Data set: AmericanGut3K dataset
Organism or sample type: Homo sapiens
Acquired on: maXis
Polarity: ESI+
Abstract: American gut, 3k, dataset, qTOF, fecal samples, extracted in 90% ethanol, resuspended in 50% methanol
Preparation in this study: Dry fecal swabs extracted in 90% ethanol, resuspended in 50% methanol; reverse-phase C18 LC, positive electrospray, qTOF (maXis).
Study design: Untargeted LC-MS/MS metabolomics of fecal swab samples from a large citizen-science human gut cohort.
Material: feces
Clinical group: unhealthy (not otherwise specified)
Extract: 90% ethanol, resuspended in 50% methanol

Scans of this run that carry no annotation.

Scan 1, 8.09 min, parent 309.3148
293.2112	50
291.2640	62
272.8834	71
270.2781	62
268.2916	50
223.9597	85
117.0868	79
111.0780	100
97.0978	65
95.0843	56
87.0435	76

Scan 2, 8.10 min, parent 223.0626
223.0614	100
213.9784	12
210.0132	9
209.0088	26
207.0276	31
194.9826	7
191.0031	9
182.9592	20
177.9562	10
159.9481	7
156.9823	12
155.9685	9

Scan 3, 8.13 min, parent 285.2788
285.2753	100
283.2700	10
268.2413	13
261.8891	9
258.1584	16
219.1874	13
177.1633	14
145.0758	15
135.1192	13
125.0950	12
117.0905	15

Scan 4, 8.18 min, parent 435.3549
433.3657	3
418.3633	3
415.2663	2
351.1789	2
313.3006	2
312.2936	8
311.3041	10
268.1790	6
263.2122	3
228.2253	3
210.9873	2
198.9898	2
194.9974	8
184.8874	3
157.1213	2
100.9820	3
98.9838	100
85.1006	8

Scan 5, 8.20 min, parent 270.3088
236.2065	86
189.1159	79
113.0711	100
97.0655	93

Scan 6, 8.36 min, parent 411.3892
409.3296	10
409.2602	7
407.7100	7
299.2069	11
273.1981	9
268.2752	8
239.1759	8
238.1722	9
205.1222	6
173.0919	7
150.1297	12
127.1089	15
110.1045	9
109.1000	100

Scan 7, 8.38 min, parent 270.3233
230.2482	100
226.2298	79
213.1126	86
148.0858	96
134.9827	79
85.0941	79

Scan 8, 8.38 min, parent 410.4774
410.4742	100
381.1660	4
380.3456	4
351.1732	4
349.3560	4
316.0586	7
270.3114	4
252.1585	4
247.1495	5
226.1027	8
191.1102	7
186.2242	6
172.1179	4
171.1190	6
163.1132	5
145.1025	4
123.1194	6
97.1007	6

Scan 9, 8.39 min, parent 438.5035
438.5027	100
436.2997	2
393.3255	2
317.2616	1
303.3055	2
284.1564	1
270.3084	2
240.2791	3
201.1127	3
160.1231	2
149.0215	2
121.0663	2
116.9911	1
105.0683	2
98.9840	33
87.0412	2

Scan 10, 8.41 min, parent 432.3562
432.3560	15
430.3751	8
325.3022	4
191.1044	17
190.0960	5
180.9806	15
175.0740	10
174.0944	6
167.0708	39
167.0241	7
165.0896	17
162.9832	5
162.0672	7
153.0561	5
135.1075	5
119.0475	5
116.9904	10
98.9832	100

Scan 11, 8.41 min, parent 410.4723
410.4697	100
408.2392	3
398.0283	5
353.9889	5
341.1986	4
283.2631	3
227.2031	4
177.1615	4
175.1369	3
175.0739	4
169.1182	4
123.1165	4
109.0982	4

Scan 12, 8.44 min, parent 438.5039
438.5022	100
436.4969	2
436.3521	2
364.3772	2
345.3503	2
267.1676	3
254.1238	2
197.0842	2
177.1161	2
173.1446	3
135.0380	2
123.1144	2
117.0828	1
98.9845	29
89.0572	2
87.0446	2
85.0964	2

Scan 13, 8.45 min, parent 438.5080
436.4857	9
436.3501	7
436.1790	7
435.0297	7
403.3171	6
396.2910	8
366.3847	7
366.3394	7
357.2595	7
355.2307	9
219.2122	8
191.1026	8
179.1816	8
151.1464	7
118.0529	7
116.9933	23
98.9832	100
80.9737	7

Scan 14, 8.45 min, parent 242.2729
185.8630	34
85.0998	100

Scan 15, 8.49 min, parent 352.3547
352.3550	100
334.1732	8
316.2538	6
293.2376	5
272.2877	8
264.2689	41
256.2563	6
205.8126	6
202.8750	6
184.0717	21
167.9915	5
164.0983	11
140.0013	5

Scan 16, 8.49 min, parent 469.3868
469.3859	100
467.5387	52
467.4564	4
467.3299	12
466.5370	91
466.4597	5
466.3862	2
466.2797	2
464.4165	6
454.5044	3
418.4359	2
347.2160	2
309.2033	3
243.9615	3
227.1948	2
226.0743	2
187.0344	2
116.0718	2

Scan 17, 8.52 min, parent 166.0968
166.0950	100
143.9784	4
124.0851	64
84.0483	7

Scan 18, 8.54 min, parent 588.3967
586.4144	33
585.4769	16
567.8835	16
558.0068	24
533.7079	17
471.7766	19
303.1766	16
233.1782	37
228.2051	18
227.2005	100
200.1230	17
175.1319	39
160.1141	19
131.9704	23
124.0072	14
117.0894	51
115.1095	37
101.0951	15

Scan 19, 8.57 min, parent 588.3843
588.3833	100
586.4218	12
586.0436	20
573.1971	12
558.0157	16
349.2622	10
233.1764	13
227.1962	17
221.1340	11
177.1102	11
175.1324	20
174.1349	10
173.1560	21
149.1366	10
118.1001	18
117.0886	49
115.1101	34
115.0744	17

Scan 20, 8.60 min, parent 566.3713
566.3761	100
564.3782	14
563.4967	8
563.3806	7
548.5107	7
384.3626	8
310.3134	10
309.3230	11
307.2129	8
300.3030	7
282.2759	30
281.2681	11
227.2294	10
227.1983	28
215.1432	8
184.1737	11
170.1547	10
162.1352	8

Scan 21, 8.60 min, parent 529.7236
527.4833	8
527.3879	16
527.3467	11
525.2853	9
473.2290	7
350.2672	10
343.1111	9
283.2741	9
251.0485	8
233.1743	12
191.9573	16
175.1290	38
159.1387	11
137.1055	9
125.0349	8
117.0879	100
115.0783	9
75.0423	10

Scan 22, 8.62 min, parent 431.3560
431.3496	100
429.3691	23
429.3396	13
429.2840	12
403.3576	8
361.4268	9
319.2296	7
217.1207	8
207.0969	19
189.1246	6
185.1399	7
181.0825	7
177.0879	13
167.0690	32
165.0893	13
161.1037	8
151.0719	14
98.9846	30

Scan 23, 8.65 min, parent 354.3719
354.3714	100
343.2737	6
340.1548	6
339.0087	5
335.2724	5
285.2928	5
284.2932	8
264.2681	10
256.2656	7
236.1956	8
225.0869	6
203.1090	7
184.0743	16
153.1253	5
152.0741	7
112.1197	6
86.1011	9
85.0630	11

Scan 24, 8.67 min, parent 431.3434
429.3699	25
429.3153	29
413.3395	50
235.1338	20
207.0976	34
191.1103	32
189.0844	33
179.1058	21
179.0656	26
168.0730	26
167.0693	100
165.0900	27
165.0464	31
164.1046	19
151.0719	43
149.0925	22
135.0857	20
98.9845	35

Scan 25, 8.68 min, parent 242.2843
242.2809	100
195.0994	3
145.1178	4
85.0994	4
81.0699	5

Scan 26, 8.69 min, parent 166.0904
150.0622	4
124.0858	100
109.1002	5

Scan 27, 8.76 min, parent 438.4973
438.5022	100
434.9046	2
409.2249	2
319.1789	2
268.2996	1
267.1700	2
227.2116	2
203.1251	2
194.8867	1
187.2224	2
168.0086	1
132.0605	2
129.0332	1
116.9918	2
98.9828	31
87.0354	2
85.1014	2
80.9717	1

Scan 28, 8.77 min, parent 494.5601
494.5672	100
492.5477	8
487.3009	3
477.4039	3
453.3302	4
355.3214	4
267.2964	3
267.1712	3
265.0876	3
187.0401	3
180.0359	3
173.0226	3
167.0624	3
141.1544	3
105.0733	4
98.9821	17
85.0965	3
81.0699	4

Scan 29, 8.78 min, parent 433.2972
433.2928	17
431.3499	61
347.2520	5
267.1703	8
194.9897	5
193.0866	7
191.0696	4
182.9975	6
175.0722	8
168.0697	6
167.0684	23
166.0946	7
165.0886	5
165.0558	18
151.0759	8
149.0552	5
116.9958	22
98.9832	100

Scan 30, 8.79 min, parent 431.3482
431.3497	100
429.3735	9
429.3350	4
429.2807	11
413.3405	5
347.2719	4
235.1385	4
207.1013	7
203.1076	5
193.1184	4
191.1095	4
179.1074	4
167.0679	32
165.0894	12
151.0754	10
137.0581	10
98.9823	13
95.0843	6
